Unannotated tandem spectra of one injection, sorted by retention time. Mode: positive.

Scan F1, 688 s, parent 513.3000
peaks = [(121.0935, 45), (122.0975, 30), (177.0895, 41), (205.1126, 37), (220.1020, 58), (246.9463, 33), (250.1526, 45), (261.8630, 62), (261.9344, 31), (277.1824, 42), (318.2957, 35), (328.0889, 33), (333.0331, 57), (338.9442, 35), (339.2035, 31), (339.2907, 108), (339.4095, 67), (347.6844, 34), (361.1745, 31), (363.1661, 50), (363.8780, 40), (386.2787, 45), (399.3974, 35), (423.2436, 31), (457.2285, 86), (467.2706, 35), (477.3729, 40), (480.2960, 37), (493.4000, 62), (510.3558, 98), (510.5020, 38), (510.8372, 79), (511.2848, 41), (511.3400, 173), (511.4347, 42), (513.2994, 999)]

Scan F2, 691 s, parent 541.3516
peaks = [(120.0763, 44), (135.1118, 88), (139.1149, 54), (159.0772, 44), (163.0610, 54), (165.0488, 45), (175.0617, 47), (185.1225, 40), (191.1069, 47), (197.0812, 77), (201.0861, 39), (221.1234, 54), (233.0692, 52), (234.0853, 167), (239.1951, 72), (259.1670, 40), (272.1292, 44), (291.2097, 42), (299.2318, 40), (314.2542, 45), (329.2369, 39), (341.0931, 74), (390.3144, 45), (485.2777, 54), (499.3353, 52), (503.4252, 45), (504.3961, 49), (515.9689, 40), (523.4482, 56), (538.3098, 40), (538.3559, 54), (539.2852, 61), (539.3359, 79), (539.3778, 150), (539.4399, 167), (541.3511, 999)]

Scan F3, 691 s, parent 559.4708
peaks = [(112.1023, 74), (123.1150, 116), (125.1403, 92), (131.0861, 66), (135.1177, 95), (137.0975, 69), (144.0889, 69), (145.0971, 76), (149.0898, 90), (163.1465, 92), (165.0902, 69), (167.1040, 66), (174.9934, 79), (175.1573, 87), (193.1202, 155), (209.1597, 95), (237.1859, 92), (273.2549, 84), (277.2225, 84), (285.0103, 87), (331.2553, 69), (406.3655, 97), (430.3819, 76), (447.3547, 87), (463.3603, 74), (464.7329, 87), (475.4045, 103), (488.8087, 90), (523.4597, 92), (541.4686, 121), (543.4813, 185), (544.4016, 124), (556.3953, 195), (556.4523, 145), (557.4532, 854), (559.4788, 999)]

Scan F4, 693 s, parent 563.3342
peaks = [(95.0841, 32), (111.0793, 24), (115.0367, 24), (137.0930, 28), (157.0825, 24), (159.1208, 27), (169.0698, 24), (191.1130, 37), (193.1522, 38), (204.0769, 24), (216.1239, 23), (219.2079, 27), (235.1857, 31), (237.0906, 28), (238.0670, 29), (259.2020, 31), (279.2316, 63), (307.2636, 61), (319.3122, 32), (333.2327, 24), (447.0049, 31), (463.0843, 29), (514.3290, 24), (529.4045, 27), (542.4669, 39), (551.0032, 28), (560.3726, 63), (560.4026, 60), (560.4703, 164), (560.5285, 74), (560.7646, 25), (561.3417, 36), (561.4051, 157), (561.4883, 456), (561.6974, 28), (563.3322, 999)]

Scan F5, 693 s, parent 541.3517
peaks = [(113.0960, 66), (131.0923, 75), (132.0948, 83), (159.1373, 100), (167.1050, 91), (175.0739, 89), (185.1239, 69), (193.1188, 86), (197.0656, 72), (199.0793, 66), (201.0820, 108), (233.0832, 77), (234.0847, 393), (259.1561, 100), (263.1636, 69), (275.1519, 75), (279.2335, 69), (300.2850, 100), (345.2706, 102), (385.7512, 66), (407.3135, 105), (411.1549, 77), (450.7688, 80), (451.1919, 66), (490.0432, 89), (507.4960, 100), (517.3691, 111), (520.4722, 75), (525.4092, 89), (527.4079, 122), (536.5021, 80), (538.3958, 219), (539.2568, 102), (539.3450, 244), (539.4077, 443), (541.3455, 999)]

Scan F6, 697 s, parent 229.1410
peaks = [(85.1040, 99), (121.0803, 124), (130.0661, 71), (150.0679, 99), (158.9688, 87), (162.0909, 96), (164.9351, 53), (169.0515, 99), (186.9341, 87), (186.9790, 130), (210.8862, 62), (229.1411, 999)]

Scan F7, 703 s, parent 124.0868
peaks = [(107.0612, 11), (124.0862, 999)]

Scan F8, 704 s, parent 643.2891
peaks = [(101.0656, 51), (121.0986, 40), (135.1197, 33), (151.1353, 38), (165.1128, 44), (179.0315, 38), (187.1412, 32), (246.0523, 44), (249.1492, 33), (249.1850, 36), (276.2729, 34), (278.9451, 63), (286.0974, 66), (289.1537, 44), (314.2821, 38), (338.0262, 33), (365.1600, 36), (412.4803, 42), (413.2993, 48), (437.3439, 40), (438.3162, 40), (443.3435, 33), (452.4942, 33), (463.3809, 41), (501.2607, 41), (505.3307, 41), (545.4368, 33), (567.2986, 44), (597.3259, 32), (602.4749, 40), (622.4999, 45), (639.4286, 33), (640.4658, 132), (640.5338, 34), (641.4772, 396), (643.2901, 999)]

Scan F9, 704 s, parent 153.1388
peaks = [(113.0968, 99), (153.1373, 999)]

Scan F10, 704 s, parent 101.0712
peaks = [(89.0050, 109), (101.0710, 999)]

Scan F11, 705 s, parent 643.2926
peaks = [(118.0913, 105), (121.1059, 87), (125.0986, 121), (135.0797, 71), (180.1003, 118), (196.1087, 74), (209.1840, 96), (223.1956, 84), (237.2182, 81), (239.1607, 87), (248.0617, 124), (253.1075, 90), (275.1286, 81), (291.1216, 84), (336.2931, 78), (344.2759, 71), (346.1701, 90), (357.2990, 121), (366.2691, 78), (368.2332, 87), (398.2719, 71), (438.3065, 112), (515.3838, 68), (539.4545, 121), (565.5319, 74), (581.3472, 74), (589.4186, 81), (601.5374, 81), (623.4567, 87), (625.5208, 81), (639.4664, 195), (639.5133, 161), (640.4502, 329), (640.9209, 102), (641.4745, 999), (643.2899, 618)]

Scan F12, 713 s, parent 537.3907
peaks = [(93.0732, 37), (127.0210, 36), (137.0998, 39), (149.1348, 40), (163.1136, 68), (173.0728, 65), (173.0935, 344), (174.0977, 60), (191.1112, 128), (207.1723, 35), (236.2059, 46), (243.1330, 36), (244.2150, 54), (253.0481, 40), (257.1572, 44), (258.1563, 230), (259.1658, 165), (276.1573, 35), (279.8904, 35), (282.2787, 153), (283.2740, 37), (286.1011, 60), (302.2203, 250), (315.2945, 49), (333.2077, 53), (415.2827, 36), (463.3643, 68), (493.0609, 40), (501.4838, 43), (505.4476, 35), (511.4421, 36), (516.4393, 60), (517.4505, 39), (535.3583, 35), (535.3854, 55), (537.3945, 999)]

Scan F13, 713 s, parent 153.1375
peaks = [(109.0766, 80), (153.1391, 999)]

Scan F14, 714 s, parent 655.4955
peaks = [(137.1076, 33), (155.0067, 39), (183.1180, 52), (194.1151, 33), (198.1080, 44), (225.0382, 39), (251.0928, 33), (289.2853, 35), (293.2451, 48), (302.2114, 33), (309.0014, 44), (339.2565, 63), (353.2711, 33), (376.2555, 96), (393.3636, 35), (410.6826, 48), (417.3777, 35), (483.3940, 51), (485.3937, 42), (525.4707, 59), (538.4260, 40), (541.4732, 37), (559.4792, 40), (571.3320, 36), (574.7963, 43), (612.9136, 37), (617.5795, 35), (635.5218, 74), (638.5253, 50), (643.4869, 43), (651.4983, 43), (652.4207, 92), (652.4956, 42), (653.4131, 106), (653.4764, 232), (655.4913, 999)]

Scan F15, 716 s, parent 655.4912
peaks = [(121.0608, 50), (123.0458, 44), (146.1077, 55), (149.0663, 61), (158.1054, 66), (163.1495, 47), (219.2142, 47), (235.1488, 50), (252.1762, 58), (259.2022, 47), (277.2141, 47), (281.2657, 55), (303.2314, 44), (333.2632, 61), (359.2270, 47), (376.2481, 47), (429.3561, 45), (515.4797, 55), (526.4832, 44), (532.4235, 52), (535.3545, 50), (551.4856, 50), (556.4380, 52), (558.3986, 53), (563.4604, 45), (574.7731, 52), (613.3482, 44), (623.4492, 97), (635.5306, 47), (637.5139, 55), (640.4601, 50), (652.4498, 47), (652.5358, 86), (653.4797, 215), (653.8137, 44), (655.4896, 999)]

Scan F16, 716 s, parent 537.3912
peaks = [(126.0244, 13), (147.1178, 10), (159.1190, 10), (173.0923, 88), (175.1081, 8), (191.1040, 35), (201.0892, 23), (201.1336, 9), (219.1009, 11), (219.1697, 11), (243.1324, 26), (253.2537, 9), (257.1629, 12), (258.1578, 187), (259.1615, 23), (280.2240, 8), (282.2767, 24), (285.3026, 13), (300.2036, 13), (300.2872, 20), (302.2173, 68), (303.2271, 19), (317.6999, 9), (363.1665, 10), (418.3709, 19), (442.2241, 8), (442.3438, 9), (456.3677, 8), (490.7955, 8), (499.4502, 19), (517.4185, 12), (518.4263, 13), (534.4608, 20), (535.3907, 11), (535.6995, 10), (537.3911, 999)]

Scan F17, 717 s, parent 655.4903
peaks = [(119.0854, 145), (124.1160, 56), (137.1313, 62), (156.0348, 73), (175.1013, 76), (211.0963, 73), (226.8741, 80), (245.1424, 53), (255.0615, 60), (257.1199, 58), (262.0804, 56), (277.2250, 65), (285.2536, 56), (307.2568, 78), (311.9065, 53), (317.2179, 65), (337.2560, 62), (357.2870, 78), (373.2446, 56), (373.2755, 56), (374.2134, 82), (444.3618, 58), (471.3864, 69), (515.4656, 67), (528.4830, 76), (544.4543, 82), (557.3697, 73), (563.5057, 60), (619.4024, 56), (619.5322, 78), (639.5117, 98), (640.2719, 56), (652.0743, 65), (652.5169, 82), (653.4716, 316), (655.4904, 999)]

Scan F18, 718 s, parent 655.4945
peaks = [(97.1003, 35), (121.1027, 85), (149.1349, 38), (161.0598, 35), (164.9086, 30), (168.0630, 31), (169.0872, 36), (171.1151, 32), (175.1453, 39), (187.1089, 28), (192.1154, 27), (195.0925, 30), (197.1299, 33), (213.1603, 29), (224.1773, 32), (242.9363, 28), (337.2520, 28), (347.2459, 33), (357.2700, 27), (359.1840, 30), (365.0780, 32), (376.2599, 30), (467.4044, 35), (507.4558, 31), (527.4846, 63), (541.4632, 30), (542.4733, 57), (562.4265, 27), (595.4796, 35), (635.5602, 28), (652.4176, 27), (652.4794, 36), (652.6504, 32), (653.4737, 131), (653.5688, 28), (655.4934, 999)]

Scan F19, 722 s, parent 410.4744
peaks = [(149.1273, 112), (175.1186, 79), (193.0099, 76), (196.0681, 79), (209.1942, 54), (229.1999, 101), (233.2186, 108), (274.2616, 65), (277.2513, 65), (280.0448, 83), (297.2756, 72), (388.2621, 101), (388.7576, 137), (389.2200, 115), (394.3910, 94), (408.4006, 65), (410.4720, 999)]

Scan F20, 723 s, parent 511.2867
peaks = [(89.0619, 45), (142.9376, 999), (144.9402, 81), (147.1150, 45), (172.0842, 43), (193.0034, 33), (207.1714, 40), (207.2099, 37), (215.0989, 40), (257.2614, 35), (263.1581, 35), (279.2485, 66), (299.2747, 58), (305.2439, 40), (306.2557, 66), (308.7437, 48), (319.2577, 126), (338.2739, 45), (339.2971, 95), (343.3409, 42), (395.4043, 53), (423.2887, 37), (429.1991, 38), (457.3342, 38), (459.3611, 78), (463.3667, 116), (491.4103, 43), (492.4260, 37), (492.5330, 35), (493.4904, 61), (501.8383, 42), (508.5452, 55), (509.3175, 158), (509.3711, 85), (509.5495, 38), (511.2830, 410)]

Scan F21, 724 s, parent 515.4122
peaks = [(89.0789, 60), (95.0832, 141), (97.1054, 60), (123.1132, 62), (125.0992, 98), (137.1293, 109), (142.9353, 113), (144.9343, 130), (149.1335, 70), (153.0922, 367), (154.0064, 83), (175.0723, 68), (181.1233, 64), (187.1487, 77), (209.1479, 96), (229.1479, 87), (263.2303, 75), (275.2026, 83), (279.2284, 203), (280.2315, 64), (301.2453, 102), (307.2606, 81), (319.2642, 999), (320.2716, 132), (389.3313, 77), (415.3483, 81), (441.3333, 201), (459.3447, 638), (460.3589, 122), (462.3045, 98), (497.4293, 130), (513.3068, 62), (513.3538, 68), (513.3811, 107), (513.4323, 79), (515.4068, 301)]

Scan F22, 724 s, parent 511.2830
peaks = [(98.1030, 54), (107.0866, 50), (119.0809, 61), (123.1187, 54), (127.0768, 61), (135.0817, 54), (142.9386, 999), (144.9315, 57), (153.0912, 84), (160.9380, 48), (163.1440, 90), (172.1138, 73), (175.1083, 48), (177.1588, 57), (187.9616, 94), (191.1479, 69), (243.1764, 54), (259.2402, 57), (279.2317, 140), (285.2322, 92), (286.0674, 57), (287.1569, 82), (319.2610, 178), (319.2895, 50), (339.2895, 124), (357.2848, 52), (441.3327, 71), (459.3471, 136), (460.3591, 77), (469.3674, 88), (480.8237, 59), (485.2571, 52), (490.4659, 65), (508.5515, 119), (509.3047, 71), (511.2759, 494)]

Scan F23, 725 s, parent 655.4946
peaks = [(81.0725, 29), (83.0873, 28), (129.0618, 42), (143.0835, 28), (145.0992, 49), (147.1172, 33), (152.1552, 38), (164.9198, 32), (169.0294, 30), (175.9890, 44), (226.8660, 30), (279.2339, 53), (281.2213, 39), (305.2463, 33), (309.2637, 35), (320.2633, 28), (331.2574, 36), (335.2155, 30), (351.3320, 28), (355.2613, 48), (357.2804, 28), (376.2633, 44), (385.3074, 33), (386.1254, 39), (430.0833, 30), (445.3626, 37), (563.4797, 37), (617.5419, 33), (625.3736, 44), (635.5219, 41), (652.4543, 37), (652.4887, 76), (653.4318, 36), (653.4765, 183), (653.7542, 28), (655.4869, 999)]

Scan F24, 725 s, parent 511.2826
peaks = [(93.0709, 44), (95.0879, 69), (109.0863, 58), (110.0548, 109), (111.1167, 49), (135.1080, 91), (142.8830, 42), (142.9375, 999), (143.9424, 45), (155.0066, 60), (155.0722, 47), (161.1309, 45), (166.9944, 49), (173.1328, 80), (187.1403, 84), (203.0725, 62), (219.1915, 47), (223.1741, 51), (227.0450, 60), (232.1738, 53), (235.1771, 44), (250.1482, 58), (279.2279, 209), (305.2190, 60), (307.1624, 47), (307.2641, 45), (319.2639, 95), (323.8054, 55), (339.2986, 75), (399.3996, 55), (403.3335, 47), (459.3290, 58), (469.3167, 44), (473.3161, 53), (508.5456, 82), (509.3650, 144)]

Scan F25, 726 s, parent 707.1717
peaks = [(195.9721, 38), (206.9695, 39), (207.0317, 46), (223.0634, 178), (286.0209, 50), (297.0863, 43), (298.0786, 52), (299.0591, 72), (299.1336, 52), (355.0589, 53), (356.0748, 81), (357.0771, 51), (361.0189, 38), (371.0991, 140), (373.1017, 192), (374.0955, 85), (429.0897, 51), (429.2782, 38), (430.0859, 114), (432.3316, 39), (445.1225, 69), (446.1161, 46), (447.1206, 69), (521.1318, 63), (703.4166, 42), (703.4793, 109), (703.5502, 115), (704.4336, 63), (704.4857, 80), (704.5195, 57), (704.5689, 64), (705.3654, 43), (705.4319, 44), (705.5174, 135), (705.5820, 59), (707.1690, 999)]

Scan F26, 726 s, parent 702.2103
peaks = [(167.0534, 234), (207.0308, 226), (210.0136, 176), (223.0635, 999), (224.0734, 251), (225.0430, 293), (268.9843, 163), (281.0497, 163), (285.0036, 318), (297.0862, 648), (299.0579, 786), (300.0534, 226), (301.0517, 184), (341.0165, 163), (355.0670, 857), (356.0640, 355), (356.0970, 155), (356.2777, 188), (357.0770, 213), (359.0260, 924), (360.0163, 192), (361.0262, 155), (371.1062, 723), (372.1034, 535), (373.0836, 288), (429.0894, 652), (431.0960, 326), (445.1283, 991), (446.1256, 401), (447.1256, 238), (519.1328, 205), (698.4296, 284), (698.9449, 163), (699.5162, 915), (700.3969, 234), (700.5156, 288)]

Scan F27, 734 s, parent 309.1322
peaks = [(137.0660, 110), (153.1277, 153), (163.1503, 172), (170.1602, 129), (172.0848, 129), (182.0881, 92), (226.1334, 159), (247.2257, 153), (254.8643, 147), (270.8283, 98), (278.1415, 153), (291.1801, 104), (294.3162, 178), (309.1307, 999)]

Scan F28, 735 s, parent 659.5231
peaks = [(81.0705, 77), (128.0602, 82), (133.0903, 52), (147.1097, 57), (151.1491, 59), (171.1179, 54), (181.1340, 65), (186.1082, 59), (187.1145, 77), (200.0010, 52), (201.0880, 52), (219.1418, 52), (235.1299, 54), (236.1221, 52), (307.1047, 57), (335.2968, 59), (337.1479, 61), (359.2255, 65), (361.1656, 71), (373.3355, 71), (383.3164, 69), (388.1850, 71), (432.8088, 52), (528.4774, 57), (546.4835, 57), (549.4646, 96), (566.4827, 65), (567.4895, 65), (621.4617, 138), (655.5004, 84), (656.4916, 492), (657.3593, 54), (657.4232, 216), (657.5043, 999), (657.6238, 80), (659.5236, 777)]

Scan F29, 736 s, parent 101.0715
peaks = [(98.0093, 73), (101.0717, 999)]

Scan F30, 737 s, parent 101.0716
peaks = [(98.0077, 103), (101.0717, 999)]

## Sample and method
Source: Mus musculus
MS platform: maXis
Material: feces
Antibiotics: none
Method: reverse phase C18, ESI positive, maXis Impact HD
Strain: FVB
Time: 5 months
Genotype: Iga knockout
Extract: ethanol-water (9:1)
Health: FVB, NASH driven HCC, no IgA
Treatment: high-fat diet
Study: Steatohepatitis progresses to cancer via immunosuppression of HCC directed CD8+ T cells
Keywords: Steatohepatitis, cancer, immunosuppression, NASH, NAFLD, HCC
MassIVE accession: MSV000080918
